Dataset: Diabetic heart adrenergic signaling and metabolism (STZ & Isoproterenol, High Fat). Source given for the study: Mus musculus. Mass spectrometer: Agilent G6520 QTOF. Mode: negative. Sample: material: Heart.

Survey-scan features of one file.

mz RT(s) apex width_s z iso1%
427.178 129 1.5e3 29 - -
1164.263 129 1.5e3 5 - -
737.349 129 1.5e3 15 1 65
627.560 129 1.4e3 6 1 35
1089.240 129 1.3e3 6 - -
753.562 129 1.3e3 13 - -
261.059 129 1.3e3 7 - -
591.305 129 1.2e3 13 - -
709.354 129 1.2e3 9 - -
755.537 129 1.1e3 14 1 68
903.438 129 9.1e2 8 - -
571.359 129 8.4e2 5 - -
749.585 129 7.6e2 12 - -
654.463 130 1.5e3 15 - -
406.294 130 1.2e3 7 - -
485.211 130 1.1e3 13 - -
369.139 130 9.3e2 6 - -
749.362 130 8.6e2 9 1 63
701.580 130 7.7e2 9 - -
810.385 130 7.3e2 9 - -
345.090 130 7.1e2 7 - -
422.298 131 1.3e3 11 1 39
1122.021 131 1.2e3 28 1 34
811.379 131 8.7e2 15 - -
754.555 131 8.7e2 9 - -
815.380 131 7.3e2 5 - -
455.182 131 7.1e2 13 - -
714.424 131 6.9e2 12 - -
249.039 132 1.6e3 10 - -
381.259 132 1.3e3 15 - -
739.342 132 1.2e3 16 - -
655.458 133 1.6e3 15 - -
938.990 133 1.5e3 17 - -
692.973 133 9.2e2 9 - -
809.374 133 7.7e2 11 - -
705.564 133 7.7e2 13 - -
715.408 133 6.8e2 7 - -
329.286 134 1.3e3 9 - -
421.298 134 1.1e3 9 - -
683.517 134 1.0e3 13 - -
120.039 135 1.6e3 23 - -
889.961 136 9.1e2 15 - -
656.460 136 8.6e2 11 - -
765.340 136 6.9e2 11 - -
1010.006 137 1.3e3 18 - -
371.144 137 1.2e3 7 - -
357.134 137 1.1e3 12 - -
439.288 137 1.1e3 15 - -
745.925 137 1.0e3 17 - -
261.055 137 1.0e3 7 - -
765.933 137 7.7e2 6 - -
102.976 138 1.4e3 13 - -
824.980 138 1.2e3 15 - -
877.949 138 1.2e3 16 - -
1019.959 138 1.0e3 17 - -
615.897 138 9.4e2 15 - -
373.146 138 8.3e2 10 - -
863.951 138 7.9e2 16 - -
631.988 139 1.1e3 17 - -
695.172 139 1.1e3 10 - -
413.127 139 1.0e3 5 - -
396.094 139 9.0e2 6 - -
1033.988 139 7.7e2 14 - -
447.018 140 1.2e3 7 - -
516.158 140 1.2e3 13 - -
692.966 140 1.2e3 11 - -
114.934 140 1.1e3 10 - -
415.174 140 1.1e3 14 - -
429.188 140 1.1e3 11 - -
389.146 140 9.8e2 15 - -
385.141 140 9.3e2 11 - -
613.901 141 1.3e3 16 - -
473.201 141 1.3e3 7 - -
573.247 141 1.3e3 25 - -
765.348 141 1.3e3 6 - -
705.314 141 1.3e3 7 - -
631.287 141 1.2e3 6 - -
459.188 141 1.2e3 9 - -
471.201 141 1.1e3 6 - -
763.350 141 1.0e3 6 - -
369.133 141 1.0e3 11 - -
693.310 141 1.0e3 10 - -
749.358 141 1.0e3 9 - -
667.300 141 9.7e2 9 - -
735.352 141 9.6e2 17 - -
741.330 141 8.7e2 6 - -
468.263 141 8.7e2 5 - -
383.142 141 8.6e2 17 - -
703.319 141 7.4e2 5 - -
629.301 141 6.9e2 9 - -
559.244 142 1.4e3 18 - -
647.286 142 1.4e3 7 - -
713.192 142 1.3e3 4 - -
547.236 142 1.3e3 7 - -
709.317 142 1.3e3 6 - -
619.277 142 1.3e3 18 - -
621.285 142 1.3e3 9 - -
531.232 142 1.2e3 8 - -
611.274 142 1.1e3 5 - -
677.312 142 1.1e3 4 - -
150.887 142 1.1e3 5 - -
675.316 142 1.1e3 12 - -
595.274 142 9.6e2 7 - -
751.347 142 9.2e2 6 - -
719.332 142 7.3e2 6 - -
745.350 142 7.3e2 5 - -
347.100 142 6.9e2 6 - -
268.802 143 1.4e3 7 - -
257.926 143 1.2e3 5 - -
332.920 143 1.1e3 6 - -
113.061 143 9.1e2 7 - -
479.178 144 1.4e3 9 - -
417.320 144 1.1e3 5 - -
480.184 144 8.6e2 9 - -
305.084 144 1.4e3 7 - -
487.283 144 1.2e3 14 - -
171.137 144 7.1e2 7 - -
389.304 145 1.2e3 7 - -
727.993 145 9.6e2 16 - -
176.984 146 8.2e2 114 - -
132.900 146 7.5e2 7 - -
248.973 147 1.4e3 10 - -
199.806 147 1.0e3 52 - -
444.141 148 7.0e2 7 - -
409.092 149 6.9e2 6 - -
711.933 151 8.4e2 11 - -
257.928 152 8.9e2 7 - -
430.978 156 8.6e2 13 - -
158.058 157 1.5e3 12 - -
316.882 158 6.9e2 14 - -
161.843 160 1.4e3 74 - -
195.811 161 1.6e3 53 - -
193.055 161 7.5e2 15 - -
380.977 162 1.0e3 14 - -
376.135 162 8.0e2 23 - -
152.940 162 6.9e2 61 - -
259.922 163 8.1e2 46 - -
369.244 163 7.8e2 8 - -
162.840 164 9.9e2 70 - -
257.926 165 1.3e3 31 - -
287.058 165 1.1e3 23 - -
173.958 165 7.9e2 28 - -
261.057 165 7.7e2 33 - -
174.061 165 7.7e2 21 - -
132.869 166 8.0e2 41 - -
248.972 167 1.4e3 10 - -
195.907 167 1.1e3 73 - -
209.069 167 9.4e2 24 - -
173.960 167 6.8e2 14 - -
367.243 168 1.6e3 21 - -
210.932 168 1.3e3 40 - -
136.935 169 1.6e3 48 - -
280.985 169 7.6e2 31 - -
465.135 170 1.2e3 8 - -
272.884 171 1.2e3 35 - -
288.910 171 6.9e2 38 - -
389.310 172 1.4e3 70 - -
480.973 172 7.6e2 11 - -
332.918 172 7.5e2 38 - -
227.199 172 6.8e2 4 - -
636.212 173 1.2e3 40 - -
196.907 173 8.5e2 15 - -
345.092 173 7.1e2 20 - -
325.183 174 7.3e2 27 - -
272.103 175 7.3e2 26 - -
430.978 177 9.7e2 27 - -
984.995 177 9.1e2 200 - -
130.994 177 7.6e2 55 - -
174.957 177 7.5e2 16 - -
174.058 177 7.2e2 14 - -
286.102 178 8.7e2 15 - -
256.237 180 9.3e2 67 - -
519.110 180 8.6e2 19 - -
479.184 181 1.0e3 12 - -
275.109 181 9.9e2 22 - -
327.032 181 9.8e2 47 - -
380.978 181 9.0e2 16 - -
159.846 182 1.3e3 54 - -
233.041 182 7.7e2 8 - -
272.883 183 1.2e3 41 - -
464.268 184 8.7e2 6 - -
369.242 185 8.8e2 41 - -
168.993 185 8.0e2 22 - -
473.283 186 1.1e3 10 - -
335.225 186 1.1e3 11 - -
321.211 187 1.6e3 10 - -
248.046 187 8.9e2 14 - -
439.273 188 1.2e3 12 - -
330.977 188 8.8e2 31 - -
425.259 189 1.5e3 10 - -
469.283 189 1.0e3 9 - -
455.268 189 9.9e2 7 - -
513.307 189 8.6e2 6 - -
499.290 189 7.4e2 13 - -
111.001 190 1.2e3 16 - -
483.301 190 1.1e3 7 - -
173.960 190 7.3e2 30 - -
172.038 190 7.2e2 8 - -
397.228 191 1.6e3 9 - -
499.294 191 8.3e2 8 - -
441.253 193 1.0e3 11 - -
176.898 195 1.4e3 96 - -
290.065 195 7.3e2 12 - -
377.238 196 1.3e3 11 - -
367.242 196 1.2e3 4 - -
263.006 196 7.7e2 60 - -
263.013 197 7.9e2 14 - -
233.002 198 1.4e3 68 - -
212.083 198 7.1e2 12 - -
233.043 202 9.4e2 12 - -
450.289 203 1.1e3 10 - -
174.059 204 8.1e2 23 - -
265.027 204 6.9e2 11 - -
196.904 205 8.2e2 30 - -
183.013 205 7.7e2 9 - -
212.084 205 7.6e2 12 - -
272.103 206 8.3e2 20 - -
314.045 207 9.7e2 20 - -
257.926 209 1.1e3 59 - -
345.092 210 1.0e3 22 - -
275.165 211 1.1e3 7 - -
430.139 212 8.4e2 17 - -
210.071 213 9.3e2 15 - -
157.123 214 9.5e2 39 - -
198.956 215 1.2e3 105 - -
141.018 216 1.6e3 151 - -
227.202 217 7.7e2 49 - -
136.935 218 1.5e3 42 - -
635.207 218 1.4e3 9 - -
349.021 218 7.8e2 53 - -
272.104 220 8.7e2 7 - -
336.895 220 7.2e2 17 - -
171.139 221 8.8e2 10 - -
245.183 221 8.5e2 36 - -
380.976 221 7.1e2 33 - -
327.033 222 9.0e2 7 - -
390.022 222 8.9e2 59 - -
392.021 222 7.9e2 48 - -
389.305 223 1.2e3 6 - -
135.896 223 9.2e2 20 - -
192.070 223 6.9e2 103 - -
202.052 224 7.9e2 12 - -
210.935 225 9.0e2 10 - -
428.138 226 1.3e3 30 - -
272.102 226 8.8e2 10 - -
291.100 226 6.8e2 14 - -
180.991 226 6.8e2 20 - -
393.023 227 7.0e2 64 - -
168.992 227 6.8e2 19 - -
691.972 228 1.2e3 12 - -
466.128 228 9.7e2 10 - -
199.805 228 8.8e2 89 - -
111.001 229 8.8e2 80 - -
430.138 230 1.1e3 20 - -
327.028 231 7.9e2 17 - -
259.922 231 7.3e2 88 - -
113.025 232 9.5e2 42 - -
130.994 232 8.6e2 32 - -
212.082 233 8.5e2 50 - -
345.092 234 1.2e3 21 - -
426.131 234 7.8e2 40 - -
275.108 235 1.4e3 48 - -
171.140 235 7.2e2 19 - -
345.099 237 8.8e2 10 - -
120.039 238 1.2e3 87 - -
235.064 238 7.0e2 19 - -
233.001 239 1.5e3 23 - -
407.158 239 9.1e2 26 - -
174.956 239 7.7e2 8 - -
177.043 240 1.3e3 89 - -
272.105 240 7.5e2 22 - -
227.203 240 7.2e2 17 - -
171.102 243 7.4e2 9 - -
149.046 243 7.1e2 49 - -
444.138 244 1.2e3 87 - -
345.091 245 1.0e3 37 - -
157.123 245 1.0e3 39 - -
210.071 245 1.0e3 34 - -
245.184 246 8.3e2 25 - -
293.177 246 7.8e2 22 - -
314.911 246 7.5e2 7 - -
210.932 248 1.0e3 26 - -
265.032 248 8.1e2 8 - -
466.126 248 7.9e2 9 - -
275.109 249 1.4e3 13 - -
428.138 250 1.5e3 25 - -
193.057 250 1.2e3 86 - -
479.174 251 7.8e2 22 - -
263.005 251 7.6e2 16 - -
329.288 252 8.8e2 48 - -
281.250 254 1.4e3 12 - -
519.112 256 1.0e3 61 - -
174.958 258 7.7e2 14 - -
138.021 259 1.2e3 8 - -
202.055 260 7.3e2 81 - -
938.003 261 7.2e2 140 - -
177.040 262 1.2e3 16 - -
270.250 263 8.6e2 14 - -
159.846 264 9.8e2 31 - -
261.056 264 7.5e2 12 - -
351.226 264 7.5e2 14 - -
174.953 264 7.5e2 26 - -
196.905 266 7.2e2 33 - -
193.061 267 1.1e3 6 - -
263.006 267 8.8e2 20 - -
261.058 267 7.6e2 11 - -
600.235 267 7.5e2 23 - -
265.030 268 8.7e2 20 - -
242.219 269 7.8e2 7 - -
379.253 269 7.4e2 11 - -
272.884 270 1.4e3 71 - -
230.984 270 1.0e3 14 - -
265.149 270 8.6e2 30 - -
234.999 270 7.7e2 52 - -
407.161 270 7.5e2 81 - -
519.114 270 7.5e2 19 - -
315.255 270 7.5e2 18 - -
193.057 272 1.1e3 32 - -
329.095 272 7.2e2 66 - -
314.904 274 7.1e2 13 - -
233.045 275 1.2e3 20 - -
174.956 275 8.0e2 27 - -
316.881 275 7.8e2 17 - -
257.926 276 1.1e3 62 - -
367.245 277 1.5e3 79 - -
294.139 278 9.7e2 7 - -
249.036 279 1.6e3 6 - -
213.187 279 1.3e3 7 - -
444.134 279 8.5e2 11 - -
153.025 279 7.4e2 11 - -
299.204 281 7.8e2 11 - -
259.924 281 7.6e2 17 - -
299.255 281 7.5e2 7 - -
274.053 282 1.2e3 88 - -
213.185 283 1.0e3 4 - -
248.045 283 7.8e2 27 - -
120.039 284 8.8e2 33 - -
299.199 284 6.9e2 12 - -
209.070 285 1.4e3 34 - -
336.900 285 9.6e2 88 - -
345.095 286 9.5e2 14 - -
288.911 286 8.1e2 12 - -
176.984 288 1.0e3 162 - -
330.921 289 1.2e3 125 - -
160.844 289 1.1e3 19 - -
135.033 289 9.9e2 13 - -
199.806 289 8.3e2 83 - -
272.104 289 7.2e2 41 - -
157.124 290 8.9e2 32 - -
637.209 291 1.3e3 65 - -
299.257 291 1.0e3 7 - -
403.192 291 7.3e2 11 - -
195.907 292 1.2e3 12 - -
422.231 292 1.0e3 31 - -
196.907 292 9.7e2 69 - -
329.286 293 7.4e2 24 - -
177.044 294 1.4e3 38 - -
259.920 294 7.8e2 9 - -
444.134 295 7.6e2 5 - -
173.958 295 7.1e2 48 - -
111.001 296 7.5e2 26 - -
286.100 296 7.3e2 15 - -
198.955 297 1.1e3 59 - -
263.007 297 9.7e2 32 - -
159.846 298 1.3e3 14 - -
256.236 298 7.4e2 20 - -
291.101 300 8.3e2 12 - -
711.941 302 9.6e2 107 - -
327.032 302 8.5e2 10 - -
210.932 303 1.3e3 55 - -
202.056 303 7.8e2 45 - -
248.974 304 1.5e3 140 - -
233.926 304 8.2e2 64 - -
234.926 304 8.0e2 38 - -
185.156 305 9.2e2 11 - -
132.869 306 1.3e3 34 - -
444.136 306 1.0e3 25 - -
380.979 307 7.4e2 16 - -
637.215 308 1.1e3 19 1 51
284.266 308 9.7e2 16 - -
311.296 309 1.3e3 24 - -
465.134 309 1.3e3 19 1 44
293.175 310 8.9e2 18 - -
230.987 310 7.1e2 43 - -
233.044 311 1.4e3 50 - -
329.289 311 8.3e2 15 - -
120.040 311 8.3e2 7 - -
327.027 313 9.6e2 14 - -
271.229 314 7.1e2 9 - -
192.071 314 6.9e2 73 - -
284.269 315 7.7e2 76 - -
938.992 316 9.5e2 91 - -
636.213 319 1.1e3 95 - -
261.058 320 9.4e2 76 - -
407.157 321 9.1e2 32 - -
332.270 322 1.0e3 140 - -
256.236 324 6.8e2 14 - -
330.920 325 8.5e2 21 - -
212.084 326 6.9e2 19 - -
274.054 327 1.4e3 145 - -
